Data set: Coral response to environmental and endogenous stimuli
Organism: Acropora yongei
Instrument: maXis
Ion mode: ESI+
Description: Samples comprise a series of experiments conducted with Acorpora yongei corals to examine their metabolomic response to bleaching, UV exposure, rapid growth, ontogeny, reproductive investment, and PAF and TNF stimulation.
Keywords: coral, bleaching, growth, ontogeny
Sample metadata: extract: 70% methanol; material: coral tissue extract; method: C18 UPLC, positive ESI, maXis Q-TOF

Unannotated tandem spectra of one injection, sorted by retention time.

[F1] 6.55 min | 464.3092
464.3083 (9), 462.6747 (10), 462.3024 (8), 419.1691 (8), 391.2949 (9), 390.2814 (8), 387.2069 (9), 355.2468 (9), 312.7933 (10), 312.0686 (8), 311.3448 (11), 311.3119 (13), 310.3098 (22), 309.2274 (8), 301.1927 (9), 293.3011 (34), 292.2986 (100), 276.0840 (8), 264.9329 (8), 263.1833 (10), 263.1510 (8), 250.1599 (8), 246.8876 (9), 239.1320 (8), 213.0781 (10), 198.0633 (11), 193.0207 (8), 184.0691 (10), 169.0497 (8), 155.0063 (9), 153.1437 (9), 123.1173 (10), 121.0995 (13), 118.0917 (14), 111.1152 (9), 98.9737 (9)

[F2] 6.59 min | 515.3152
515.3168 (100), 513.2755 (19), 469.3379 (21), 459.2437 (21), 424.2121 (19), 416.1797 (18), 412.2105 (21), 403.9930 (23), 390.9912 (17), 365.0092 (18), 364.8838 (25), 359.1963 (26), 347.2391 (18), 345.1470 (23), 342.1734 (21), 342.0998 (20), 325.1582 (24), 319.1039 (19), 308.1295 (22), 302.9879 (22), 298.8246 (18), 289.1570 (23), 283.1120 (25), 242.0398 (20), 220.0482 (23), 207.0699 (17), 179.1186 (24), 176.9729 (22), 173.8391 (26), 167.0400 (19), 147.0799 (20), 147.0123 (18), 140.0649 (19), 132.1073 (23), 119.0821 (21), 107.9700 (28)

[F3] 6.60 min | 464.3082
464.3136 (14), 448.3148 (16), 445.2914 (12), 429.2317 (11), 391.2844 (10), 390.2750 (19), 383.2033 (9), 366.7451 (13), 362.2692 (10), 354.0550 (11), 353.9277 (10), 345.2104 (10), 341.1860 (10), 319.1395 (9), 311.3145 (25), 310.3073 (68), 294.3068 (10), 293.3029 (46), 292.3002 (100), 258.9933 (10), 256.8966 (11), 239.1813 (12), 231.0885 (10), 230.0844 (23), 214.9093 (12), 205.1157 (12), 177.0153 (10), 167.0735 (11), 162.0298 (14), 155.0087 (12), 147.1161 (11), 145.0619 (11), 125.0024 (15), 124.0164 (14), 112.1012 (10), 98.9847 (13)

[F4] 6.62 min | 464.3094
462.3148 (7), 461.1306 (9), 446.3026 (8), 419.1773 (8), 390.2660 (10), 384.1623 (10), 362.9438 (9), 355.1568 (7), 352.8727 (8), 324.9860 (9), 319.2248 (7), 313.2440 (12), 311.3117 (28), 310.3077 (39), 301.1168 (10), 294.3179 (7), 293.3054 (19), 292.2990 (100), 284.9399 (8), 280.9263 (7), 275.1160 (9), 265.1208 (9), 245.1521 (9), 230.0912 (6), 225.0387 (8), 213.0810 (8), 201.1561 (8), 193.1120 (8), 184.0691 (8), 177.0206 (9), 167.0169 (8), 166.0641 (10), 142.9365 (7), 139.1502 (9), 131.0822 (9), 97.0978 (8)

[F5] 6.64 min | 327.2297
327.2332 (22), 263.1962 (20), 240.1548 (20), 225.1731 (27), 219.1300 (20), 213.1261 (36), 199.1485 (23), 187.1585 (20), 187.1425 (20), 185.1354 (28), 183.1171 (34), 179.0866 (22), 173.1308 (55), 171.1165 (64), 169.1032 (31), 168.0602 (23), 163.1461 (47), 161.1364 (39), 157.0989 (27), 155.0815 (22), 145.1018 (28), 143.0866 (36), 135.1165 (24), 134.1057 (21), 133.1029 (71), 133.0652 (25), 131.0855 (100), 129.0705 (89), 128.0638 (40), 121.1004 (66), 119.0859 (35), 118.0723 (26), 117.0721 (35), 105.0691 (69), 95.0826 (21), 91.0541 (33)

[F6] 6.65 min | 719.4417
697.4325 (11), 611.5377 (14), 583.2448 (9), 545.1127 (10), 535.1179 (10), 455.2647 (9), 454.3098 (8), 445.2928 (13), 421.2292 (11), 413.2698 (10), 401.1500 (11), 400.1422 (9), 399.2390 (9), 397.3088 (10), 397.1977 (10), 397.1660 (11), 381.1561 (20), 375.2200 (12), 373.2342 (22), 372.2232 (31), 371.2198 (100), 370.2090 (15), 369.2011 (49), 368.9092 (10), 367.2242 (9), 365.2007 (16), 362.1935 (12), 359.1849 (8), 357.1511 (10), 350.2159 (10), 345.2172 (9), 311.1517 (10), 299.0999 (9), 234.0780 (9), 229.0449 (8), 206.0060 (10)

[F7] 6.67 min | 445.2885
445.2885 (52), 443.2976 (33), 443.2346 (24), 443.1910 (22), 407.1994 (17), 407.1632 (16), 401.1540 (20), 396.1751 (16), 390.2242 (16), 377.2034 (70), 361.3872 (14), 360.1911 (32), 359.1918 (100), 342.1851 (52), 341.1788 (72), 325.2048 (16), 319.0826 (19), 317.1375 (15), 309.9558 (22), 293.1139 (15), 258.0078 (14), 252.1328 (14), 223.0637 (17), 219.9035 (16), 207.0757 (20), 203.9119 (14), 203.0432 (16), 203.0007 (14), 197.0088 (14), 193.0788 (18), 193.0567 (17), 184.0664 (18), 147.0365 (14), 136.9941 (15), 112.9922 (14), 95.0826 (15)

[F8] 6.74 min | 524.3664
522.4286 (14), 522.3740 (16), 487.2959 (13), 476.0232 (16), 459.3209 (13), 435.3560 (17), 412.5059 (15), 404.4655 (15), 403.2137 (14), 401.1862 (13), 395.9854 (17), 395.3124 (14), 395.1808 (18), 391.1883 (13), 360.8846 (16), 355.1196 (14), 349.2375 (13), 345.0475 (13), 332.9670 (17), 329.2443 (17), 329.1974 (19), 325.9018 (20), 308.9023 (14), 277.1202 (17), 273.9028 (17), 252.1218 (13), 241.0039 (13), 239.1322 (14), 186.0803 (15), 184.0715 (100), 182.0364 (13), 160.9822 (14), 158.9610 (15), 137.0548 (13), 125.0137 (17), 92.9735 (16)

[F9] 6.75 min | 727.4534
727.4591 (100), 691.4283 (8), 661.2052 (13), 641.8215 (10), 638.1512 (13), 614.4009 (13), 594.7839 (15), 564.2687 (12), 563.3755 (9), 539.0156 (13), 513.8713 (15), 500.8361 (9), 471.9201 (9), 460.9772 (11), 440.8194 (11), 435.2812 (10), 422.3005 (11), 420.1724 (9), 419.1003 (10), 404.9980 (12), 399.2513 (9), 397.8727 (15), 397.2332 (11), 377.0537 (9), 375.2397 (14), 371.1740 (17), 369.2307 (9), 356.8957 (21), 335.1203 (13), 329.2010 (14), 327.1676 (12), 291.1040 (10), 287.9480 (10), 284.1546 (10), 253.0739 (15), 209.1084 (10)

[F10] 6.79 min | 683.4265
683.4306 (100), 680.4503 (11), 668.2694 (10), 580.3821 (11), 563.3273 (15), 537.2280 (10), 488.8910 (11), 440.3064 (11), 440.1310 (11), 429.6643 (17), 407.2191 (11), 406.3321 (15), 398.2274 (12), 396.0956 (11), 388.0686 (12), 378.2597 (11), 375.1927 (12), 374.2527 (16), 373.2290 (12), 371.1867 (10), 365.2033 (11), 364.1843 (10), 359.1771 (12), 354.1296 (16), 345.2428 (12), 341.2032 (23), 333.2170 (10), 333.1371 (13), 327.2318 (11), 295.1034 (10), 270.3175 (14), 269.1343 (10), 220.9345 (12), 179.0998 (14), 137.0592 (12), 107.9658 (18)

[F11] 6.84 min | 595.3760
595.3795 (100), 593.3870 (8), 576.5074 (15), 576.1061 (11), 571.3536 (10), 535.2566 (8), 534.1752 (14), 531.1942 (8), 513.1047 (13), 509.2640 (8), 506.2262 (10), 477.1745 (11), 456.2934 (17), 442.1424 (12), 411.8675 (9), 399.2076 (13), 373.2224 (10), 363.2513 (8), 356.9070 (11), 337.1490 (10), 332.2665 (13), 331.2153 (12), 316.8756 (9), 311.2292 (8), 305.9921 (9), 292.2290 (11), 289.1548 (8), 277.1766 (11), 251.1337 (16), 189.9860 (11), 184.0735 (11), 172.9800 (8), 167.1045 (12), 159.1216 (12), 121.1018 (8), 119.0866 (16)

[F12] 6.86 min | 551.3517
551.3546 (100), 549.3446 (7), 534.9569 (8), 531.3222 (7), 525.8819 (8), 507.3010 (7), 465.7062 (7), 462.2639 (25), 461.2682 (9), 445.3743 (7), 435.2435 (9), 431.2834 (8), 424.9832 (9), 409.1817 (7), 406.2603 (7), 401.1581 (7), 395.9692 (11), 391.2825 (9), 367.3285 (11), 366.1013 (8), 363.2206 (8), 361.2662 (8), 359.2567 (10), 341.2979 (7), 319.2213 (9), 297.8657 (9), 294.8781 (8), 293.0935 (7), 290.9238 (7), 256.0393 (7), 249.1160 (8), 227.9920 (9), 208.0017 (9), 194.9991 (8), 184.0752 (51), 157.0048 (7)
